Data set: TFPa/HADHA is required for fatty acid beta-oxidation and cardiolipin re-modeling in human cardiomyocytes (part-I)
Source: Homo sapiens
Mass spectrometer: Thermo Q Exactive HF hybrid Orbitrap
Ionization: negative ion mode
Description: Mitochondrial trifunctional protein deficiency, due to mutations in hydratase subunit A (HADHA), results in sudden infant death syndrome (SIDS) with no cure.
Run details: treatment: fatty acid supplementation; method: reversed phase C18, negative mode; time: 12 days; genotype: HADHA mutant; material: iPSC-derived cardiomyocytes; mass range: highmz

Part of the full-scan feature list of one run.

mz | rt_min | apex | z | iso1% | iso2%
1590.0989 | 6.44 | 3.9e4 | 1 | 105 | 95
1371.8772 | 6.44 | 3.0e4 | - | - | -
1512.0571 | 6.44 | 2.6e4 | - | - | -
1618.1182 | 6.44 | 2.4e4 | - | - | -
1567.0922 | 6.44 | 2.2e4 | - | - | -
1539.0703 | 6.45 | 5.1e4 | - | - | -
1571.1269 | 6.45 | 3.1e4 | - | - | -
1615.1422 | 6.45 | 2.7e4 | - | - | -
1435.1244 | 6.46 | 1.2e5 | - | - | -
1504.1988 | 6.46 | 5.6e4 | - | - | -
1566.0901 | 6.46 | 4.4e4 | - | - | -
1340.1450 | 6.46 | 3.4e4 | 1 | 85 | -
1562.0973 | 6.47 | 8.3e4 | 1 | 99 | 72
1540.0782 | 6.47 | 5.8e4 | 1 | 67 | -
1538.0709 | 6.47 | 5.2e4 | - | - | -
1601.1723 | 6.47 | 4.5e4 | - | - | -
1489.1494 | 6.47 | 4.1e4 | - | - | -
1463.1381 | 6.47 | 3.7e4 | 1 | 45 | 26
1453.0674 | 6.47 | 3.4e4 | - | - | -
1570.1214 | 6.47 | 3.2e4 | - | - | -
1614.1380 | 6.47 | 3.1e4 | - | - | -
1638.0921 | 6.47 | 2.4e4 | 1 | 103 | -
1518.1121 | 6.47 | 7.4e4 | 1 | 104 | 72
1403.0454 | 6.47 | 2.3e4 | - | - | -
1404.0500 | 6.48 | 2.1e4 | - | - | -
1578.1757 | 6.48 | 1.6e5 | 1 | 77 | 30
1496.1473 | 6.48 | 1.5e5 | 1 | 98 | 51
1530.1273 | 6.48 | 9.6e4 | 1 | 98 | -
1537.1733 | 6.48 | 7.4e4 | - | - | -
1630.1324 | 6.48 | 6.3e4 | 1 | 90 | 89
1521.1090 | 6.48 | 3.7e4 | - | - | -
1349.8662 | 6.48 | 3.4e4 | - | - | -
1609.1229 | 6.48 | 3.0e4 | - | - | -
1703.3001 | 6.48 | 3.0e4 | - | - | -
1589.1218 | 6.48 | 2.4e4 | - | - | -
1568.1129 | 6.48 | 2.4e4 | - | - | -
1558.1450 | 6.49 | 5.1e4 | - | - | -
1606.0920 | 6.49 | 2.8e4 | 1 | 92 | -
1611.1187 | 6.49 | 2.3e4 | 1 | 120 | -
1621.2228 | 6.49 | 2.2e4 | - | - | -
1566.1955 | 6.49 | 2.2e4 | - | - | -
1538.1708 | 6.49 | 2.4e4 | - | - | -
1616.1609 | 6.50 | 1.7e5 | 1 | 87 | 52
1700.2847 | 6.50 | 1.4e5 | 1 | 101 | 59
1556.1312 | 6.50 | 7.6e4 | 1 | 102 | -
1574.1529 | 6.50 | 7.1e4 | 1 | 99 | -
1598.1501 | 6.50 | 5.4e4 | 1 | 88 | -
1624.1355 | 6.50 | 4.8e4 | 1 | 97 | -
1586.1521 | 6.50 | 3.2e4 | 1 | 100 | 96
1350.8701 | 6.50 | 2.5e4 | - | - | -
1576.1667 | 6.50 | 1.8e5 | 1 | 97 | -
1602.1839 | 6.50 | 1.5e5 | 1 | 96 | 52
1564.1731 | 6.50 | 4.5e4 | 1 | 123 | -
1621.1984 | 6.50 | 2.7e4 | 1 | 78 | -
1768.3122 | 6.50 | 5.9e4 | 1 | 117 | -
1674.2608 | 6.50 | 4.6e4 | 1 | 84 | 58
1436.1288 | 6.50 | 3.6e4 | 1 | 34 | -
1359.8242 | 6.50 | 2.1e4 | 1 | 86 | 57
1502.1547 | 6.51 | 7.0e4 | 1 | 72 | -
1325.8571 | 6.51 | 5.0e4 | - | - | -
1369.8554 | 6.51 | 2.2e4 | - | - | -
1667.2245 | 6.51 | 2.6e4 | 1 | 82 | 84
1695.2433 | 6.52 | 2.2e4 | - | - | -
1623.2392 | 6.52 | 1.8e5 | - | - | -
1691.2649 | 6.52 | 1.5e5 | 1 | 100 | 64
1324.8546 | 6.52 | 1.3e5 | - | - | -
1677.2503 | 6.52 | 5.1e4 | 1 | 92 | 58
1601.2126 | 6.52 | 3.8e4 | - | - | -
1308.1185 | 6.52 | 3.3e4 | - | - | -
1385.8771 | 6.52 | 2.9e4 | - | - | -
1673.2539 | 6.52 | 2.5e4 | - | - | -
1699.2506 | 6.52 | 2.5e4 | - | - | -
1370.8574 | 6.52 | 2.2e4 | - | - | -
1626.2758 | 6.53 | 1.5e5 | 1 | 40 | 10
1323.8510 | 6.53 | 1.4e5 | - | - | -
1598.2570 | 6.53 | 1.4e5 | 1 | 104 | 57
1296.1187 | 6.53 | 1.3e5 | 1 | 86 | 42
1580.2552 | 6.53 | 1.0e5 | 1 | 74 | -
1606.2631 | 6.53 | 9.6e4 | 1 | 100 | 62
1364.1438 | 6.53 | 9.5e4 | 1 | 95 | -
1375.0958 | 6.53 | 9.0e4 | 1 | 82 | 42
1489.1865 | 6.53 | 8.2e4 | 1 | 96 | -
1383.8722 | 6.53 | 7.1e4 | 1 | 80 | -
1444.1243 | 6.53 | 6.0e4 | 1 | 59 | 24
1579.2619 | 6.53 | 6.0e4 | - | - | -
1632.2692 | 6.53 | 5.9e4 | 1 | 105 | -
1447.1375 | 6.53 | 5.3e4 | 1 | 93 | -
1843.4195 | 6.53 | 5.2e4 | 1 | 111 | 65
1372.1489 | 6.53 | 4.8e4 | 1 | 96 | 55
1770.3407 | 6.53 | 4.3e4 | - | - | -
1649.2501 | 6.53 | 3.2e4 | 1 | 127 | 84
1699.3697 | 6.53 | 3.1e4 | - | - | -
1309.1210 | 6.53 | 2.7e4 | - | - | -
1341.9623 | 6.53 | 2.6e4 | 1 | 117 | 65
1227.8760 | 6.53 | 2.5e4 | 1 | 78 | -
1346.1343 | 6.53 | 2.5e4 | 1 | 86 | -
1653.2437 | 6.53 | 2.5e4 | - | - | -
1564.2259 | 6.53 | 2.5e4 | - | - | -
1631.2559 | 6.53 | 2.4e4 | - | - | -
1324.1404 | 6.53 | 2.4e4 | - | - | -
